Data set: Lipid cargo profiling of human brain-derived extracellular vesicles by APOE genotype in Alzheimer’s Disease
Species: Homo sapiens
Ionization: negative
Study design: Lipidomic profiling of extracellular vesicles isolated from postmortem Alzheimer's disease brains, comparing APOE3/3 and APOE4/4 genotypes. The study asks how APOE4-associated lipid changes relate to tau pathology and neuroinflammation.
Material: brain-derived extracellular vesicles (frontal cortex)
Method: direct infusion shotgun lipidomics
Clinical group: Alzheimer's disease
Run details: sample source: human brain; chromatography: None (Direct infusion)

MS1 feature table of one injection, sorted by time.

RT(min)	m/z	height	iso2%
0.03	750.941	7.6e4	-
0.04	740.526	5.6e4	-
0.04	737.999	5.0e4	-
0.04	901.631	4.3e4	-
0.05	732.496	7.4e4	-
0.05	915.647	5.8e4	-
0.05	633.953	5.8e4	-
0.07	911.566	7.8e4	-
0.07	770.955	7.4e4	-
0.07	808.529	6.0e4	-
0.08	883.519	6.5e4	-
0.08	881.521	6.4e4	-
0.08	600.534	5.3e4	-
0.09	578.276	7.5e4	-
0.09	800.510	7.3e4	-
0.10	825.935	6.9e4	-
0.10	858.549	6.7e4	-
0.10	826.942	7.2e4	-
0.10	842.630	7.0e4	-
0.10	825.582	6.6e4	-
0.10	974.790	5.7e4	-
0.11	918.837	7.8e4	-
0.11	651.951	7.4e4	-
0.11	797.535	7.1e4	-
0.11	838.942	7.0e4	-
0.11	659.521	6.8e4	-
0.11	742.501	6.8e4	-
0.12	602.177	7.0e4	-
0.14	810.495	7.3e4	-
0.14	875.932	7.3e4	-
0.14	863.641	7.0e4	-
0.14	560.962	6.7e4	-
0.14	817.505	6.6e4	-
0.14	634.961	6.5e4	-
0.15	827.494	7.0e4	-
0.16	865.578	7.7e4	-
0.16	588.332	6.6e4	-
0.17	877.676	7.8e4	-
0.17	970.925	6.2e4	-
0.17	811.571	6.6e4	-
0.17	736.489	6.2e4	-
0.17	756.556	5.4e4	-
0.17	890.935	5.2e4	-
0.17	741.506	5.2e4	-
0.18	806.573	7.7e4	-
0.18	634.338	7.6e4	-
0.18	727.530	7.4e4	-
0.18	903.608	6.0e4	-
0.19	943.806	7.0e4	-
0.19	608.321	6.9e4	-
0.19	912.490	6.6e4	-
0.19	599.322	6.1e4	-
0.19	678.400	5.9e4	-
0.19	660.555	5.6e4	-
0.20	583.288	7.5e4	-
0.20	899.513	7.5e4	-
0.20	643.556	7.0e4	-
0.20	779.545	6.9e4	-
0.20	865.506	6.8e4	-
0.20	842.629	5.9e4	-
0.21	901.629	7.6e4	-
0.22	845.539	6.9e4	-
0.22	881.521	6.9e4	-
0.22	664.349	6.3e4	-
0.22	812.664	5.6e4	-
0.23	724.950	7.9e4	-
0.23	918.544	7.4e4	-
0.23	620.358	7.3e4	-
0.23	634.374	6.6e4	-
0.24	746.514	7.9e4	-
0.24	798.554	7.8e4	-
0.24	894.627	7.4e4	-
0.24	884.570	6.8e4	-
0.25	858.550	6.0e4	-
0.27	655.564	7.7e4	-
0.27	826.942	7.7e4	-
0.27	715.005	7.3e4	-
0.27	867.523	7.3e4	-
0.27	856.500	7.2e4	-
0.27	703.521	7.1e4	-
0.27	899.532	7.0e4	-
0.28	973.786	7.6e4	-
0.28	950.535	6.8e4	-
0.28	779.544	6.8e4	-
0.28	781.524	6.8e4	-
0.28	810.495	6.1e4	-
0.28	625.946	6.0e4	-
0.28	578.276	6.0e4	-
0.28	860.533	5.4e4	-
0.28	724.530	5.2e4	-
0.28	701.495	5.1e4	-
0.29	752.561	7.7e4	-
0.29	651.951	7.1e4	-
0.29	756.556	6.7e4	-
0.29	821.633	5.0e4	-
0.30	678.364	6.7e4	-
0.30	838.525	6.5e4	-
0.30	877.676	5.0e4	-
0.30	828.541	7.7e4	-
0.30	883.519	5.3e4	-
0.31	936.941	6.4e4	-
0.32	902.503	6.8e4	-
0.32	742.500	5.7e4	-
0.32	578.347	5.1e4	-
0.33	674.952	7.5e4	-
0.33	729.565	5.3e4	-
0.33	660.555	5.0e4	-
0.34	736.489	7.1e4	-
0.34	926.936	7.1e4	-
0.34	584.300	5.7e4	-
0.34	780.570	5.4e4	-
0.35	686.271	6.4e4	-
0.35	710.624	6.1e4	-
0.35	576.332	5.9e4	-
0.36	624.353	6.5e4	-
0.36	703.508	6.4e4	-
0.36	930.501	6.3e4	-
0.36	981.557	6.0e4	-
0.36	718.395	5.8e4	-
0.36	599.322	5.6e4	-
0.36	841.506	5.6e4	-
0.36	588.957	5.5e4	-
0.36	697.611	5.2e4	-
0.36	677.493	5.1e4	-
0.36	682.359	5.1e4	-
0.36	631.509	4.9e4	-
0.36	609.456	4.6e4	-
0.37	700.486	6.8e4	-
0.37	588.332	6.5e4	-
0.37	686.860	5.0e4	-
0.37	815.529	4.6e4	-
0.37	559.288	7.6e4	-
0.37	654.364	7.5e4	-
0.37	625.956	6.5e4	-
0.37	780.534	6.5e4	-
0.37	947.516	6.2e4	-
0.37	655.565	4.9e4	-
0.37	620.358	4.6e4	-
0.38	894.627	7.6e4	-
0.38	875.660	7.5e4	-
0.38	863.641	7.4e4	-
0.38	678.400	6.9e4	-
0.38	700.603	6.8e4	-
0.38	637.356	6.3e4	-
0.38	606.379	6.0e4	-
0.38	608.358	5.8e4	-
0.38	838.525	5.0e4	-
0.41	658.573	6.8e4	-
0.41	883.519	5.8e4	-
0.41	849.663	5.5e4	-
0.41	763.571	4.5e4	-
0.41	570.467	4.5e4	-
0.42	727.494	7.7e4	-
0.42	656.512	7.5e4	-
0.42	627.477	7.5e4	-
0.42	741.506	7.1e4	-
0.42	873.681	5.6e4	-
0.42	783.539	5.4e4	-
0.42	710.624	5.2e4	-
0.42	790.504	4.7e4	-
0.42	589.499	4.7e4	-
0.43	868.537	7.1e4	-
0.44	551.957	6.0e4	-
0.45	686.605	5.0e4	-
0.47	858.625	5.8e4	-
0.47	674.952	4.5e4	-
0.48	860.534	6.1e4	-
0.48	793.560	5.7e4	-
0.48	826.560	5.6e4	-
0.48	752.502	4.3e4	-
0.48	603.477	4.2e4	-
0.49	828.578	5.5e4	-
0.49	772.519	4.3e4	-
0.50	798.567	3.7e4	-
0.51	872.532	5.2e4	-
0.51	669.298	4.7e4	-
0.51	654.950	4.3e4	-
0.51	842.629	7.7e4	-
0.51	608.322	7.1e4	-
0.51	781.523	7.0e4	-
0.51	832.646	6.6e4	-
0.51	726.482	6.4e4	-
0.51	852.542	6.3e4	-
0.51	654.364	6.2e4	-
0.51	746.513	6.1e4	-
0.51	950.535	5.3e4	-
0.51	817.506	5.2e4	-
0.51	648.354	5.0e4	-
0.51	697.612	4.9e4	-
0.51	930.637	4.8e4	-
0.51	703.522	4.3e4	-
0.51	863.614	3.8e4	-
0.51	872.569	3.7e4	-
0.52	852.506	5.5e4	-
0.54	658.574	5.6e4	-
0.55	676.950	6.0e4	-
0.55	686.271	5.4e4	-
0.55	764.559	5.0e4	-
0.55	830.555	4.8e4	-
0.55	887.851	4.7e4	-
0.55	686.859	4.5e4	-
0.55	970.944	4.4e4	-
0.55	799.534	4.0e4	-
0.55	584.301	4.0e4	-
0.55	847.665	3.7e4	-
0.55	694.958	3.3e4	-
0.55	631.509	3.2e4	-
0.56	842.935	5.9e4	-
0.56	558.334	5.6e4	-
0.56	850.638	5.3e4	-
0.56	756.520	5.0e4	-
0.56	860.595	4.4e4	-
0.56	828.541	4.0e4	-
0.57	775.937	5.9e4	-
0.57	936.941	4.6e4	-
0.57	740.012	4.4e4	-
0.57	780.535	4.4e4	-
0.57	726.948	4.0e4	-
0.57	868.500	3.8e4	-
0.58	868.609	5.9e4	-
0.58	918.670	5.2e4	-
0.58	682.509	4.4e4	-
0.59	943.806	5.1e4	-
0.59	725.940	5.0e4	-
0.59	567.951	4.9e4	-
0.59	818.490	4.9e4	-
0.59	653.303	4.6e4	-
0.59	821.632	4.5e4	-
0.59	778.518	3.9e4	-
0.60	849.664	7.0e4	-
0.60	856.500	6.2e4	-
0.60	739.535	6.0e4	-
0.60	715.005	6.0e4	-
0.60	755.544	5.5e4	-
0.60	806.572	5.4e4	-
0.60	779.545	5.3e4	-
0.60	643.556	5.1e4	-
0.60	729.565	5.1e4	-
0.60	922.659	5.0e4	-
0.60	810.494	4.6e4	-
0.60	611.097	4.2e4	-
0.60	676.385	4.1e4	-
0.60	727.530	3.7e4	-
0.61	736.489	5.1e4	-
0.62	690.947	5.6e4	-
0.62	700.942	4.3e4	-
0.62	640.950	4.1e4	-
0.62	876.938	3.8e4	-
0.62	727.475	3.4e4	-
0.62	864.504	3.1e4	-
0.64	594.381	4.4e4	-
0.70	560.300	2.8e4	-
0.71	619.919	7.4e4	-
0.71	769.504	6.4e4	-
0.71	797.535	5.1e4	-
0.71	736.990	4.9e4	-
0.71	631.509	4.7e4	-
0.71	827.494	4.6e4	-
0.71	627.561	4.3e4	-
0.71	720.862	4.2e4	-
0.71	622.337	4.0e4	-
0.71	575.958	4.0e4	-
0.71	842.551	3.6e4	-
0.71	903.609	3.4e4	-
0.71	589.499	3.3e4	-
0.71	918.837	2.9e4	-
0.71	551.957	7.7e4	-
0.71	699.480	7.6e4	-
0.71	601.954	6.9e4	-
0.71	709.945	6.3e4	-
0.71	580.965	5.9e4	-
0.71	678.400	5.5e4	-
0.71	717.943	5.2e4	-
0.71	630.962	5.0e4	-
0.71	775.937	5.0e4	-
0.71	845.539	4.9e4	-
0.71	698.472	4.5e4	-
0.71	584.301	4.4e4	-
0.71	594.964	4.4e4	-
0.71	682.395	4.3e4	-
0.71	818.490	4.2e4	-
0.71	773.555	4.2e4	-
0.71	558.956	4.1e4	-
0.71	760.950	4.1e4	-
0.71	624.317	4.1e4	-
0.71	843.522	3.8e4	-
0.71	648.390	3.4e4	-
0.71	724.950	3.4e4	-
0.71	596.321	3.2e4	-
0.72	684.947	5.6e4	-
0.72	828.504	5.6e4	-
0.72	676.950	5.1e4	-
0.72	734.943	5.0e4	-
0.72	930.501	4.4e4	-
0.72	654.364	4.2e4	-
0.72	591.405	3.7e4	-
0.72	883.519	3.7e4	-
0.72	876.939	3.6e4	-
0.72	729.546	3.5e4	-
0.72	840.505	3.4e4	-
0.72	852.541	3.3e4	-
0.72	828.541	3.2e4	-
0.73	594.380	4.2e4	-
0.73	790.940	3.7e4	-
0.73	763.571	3.1e4	-
0.74	794.952	4.1e4	-
0.74	606.379	4.0e4	-
0.75	692.945	6.4e4	-
0.75	981.558	3.0e4	-
0.76	634.950	7.2e4	-
0.76	894.627	5.2e4	-
0.76	872.533	4.2e4	-
0.76	847.665	3.3e4	-
0.78	826.560	6.7e4	-
0.78	653.303	4.2e4	-
0.78	725.940	4.1e4	-
0.78	910.942	3.7e4	-
0.79	810.495	5.3e4	-
0.79	599.322	3.9e4	-
0.79	810.948	3.8e4	-
0.79	841.506	3.7e4	-
0.79	666.364	3.5e4	-
0.81	806.572	4.8e4	-
0.81	740.013	4.6e4	-
0.81	552.275	3.6e4	-
0.81	799.534	3.4e4	-
0.81	714.303	3.3e4	-
0.82	756.520	5.3e4	-
0.82	781.523	4.3e4	-
0.82	828.541	3.6e4	-
0.82	620.358	3.5e4	-
0.82	638.369	2.9e4	-
0.83	892.647	6.3e4	-
0.83	811.570	6.0e4	-
0.83	710.624	5.8e4	-
0.83	992.927	5.5e4	-
0.83	805.524	5.1e4	-
0.83	832.647	4.8e4	-
0.83	848.655	4.6e4	-
0.83	772.519	4.2e4	-
0.83	795.599	4.2e4	-
0.83	727.475	4.1e4	-
0.83	852.506	3.9e4	-
0.83	813.586	3.9e4	-
0.83	675.272	3.8e4	-
0.83	752.535	3.8e4	-
0.83	864.504	3.6e4	-
0.84	685.593	7.8e4	-
0.84	668.577	5.5e4	-
0.84	818.490	5.3e4	-
0.84	686.271	4.6e4	-
0.84	746.514	4.3e4	-
0.84	614.530	3.9e4	-
0.84	845.612	3.2e4	-
0.85	822.565	6.8e4	-
0.85	780.570	6.4e4	-
0.85	659.521	6.1e4	-
0.85	849.663	5.3e4	-
0.85	825.934	4.7e4	-
0.85	631.509	3.1e4	-
0.85	671.596	3.0e4	-
0.89	648.353	4.1e4	-
0.89	889.566	3.7e4	-
0.91	715.510	5.2e4	-
0.91	827.522	4.9e4	-
0.91	821.633	4.7e4	-
0.91	860.534	4.5e4	-
0.91	877.510	4.1e4	-
0.91	584.301	3.9e4	-
0.91	836.622	3.7e4	-
0.91	578.276	3.5e4	-
0.92	826.560	6.9e4	-
0.92	674.952	6.6e4	-
0.92	678.364	6.2e4	-
0.92	619.919	6.2e4	-
0.92	674.486	6.1e4	-
0.92	805.505	5.8e4	-
0.92	902.544	5.8e4	-
0.92	728.526	5.5e4	-
0.92	614.529	5.4e4	-
0.92	589.498	5.4e4	-
0.92	570.467	4.9e4	-
0.92	684.947	4.8e4	-
0.92	846.531	4.6e4	-
0.92	575.958	4.4e4	-
0.92	606.379	4.4e4	-
0.92	590.953	4.3e4	-
0.92	565.335	4.1e4	-
0.92	551.957	4.0e4	-
0.92	788.584	3.9e4	-
0.92	818.630	3.8e4	-
0.92	872.843	3.5e4	-
0.92	608.322	5.0e4	-
0.92	690.947	3.8e4	-
0.92	560.300	3.8e4	-
0.92	669.298	3.7e4	-
0.93	736.488	4.8e4	-
0.93	700.487	4.2e4	-
0.93	798.568	3.6e4	-
0.94	692.380	5.0e4	-
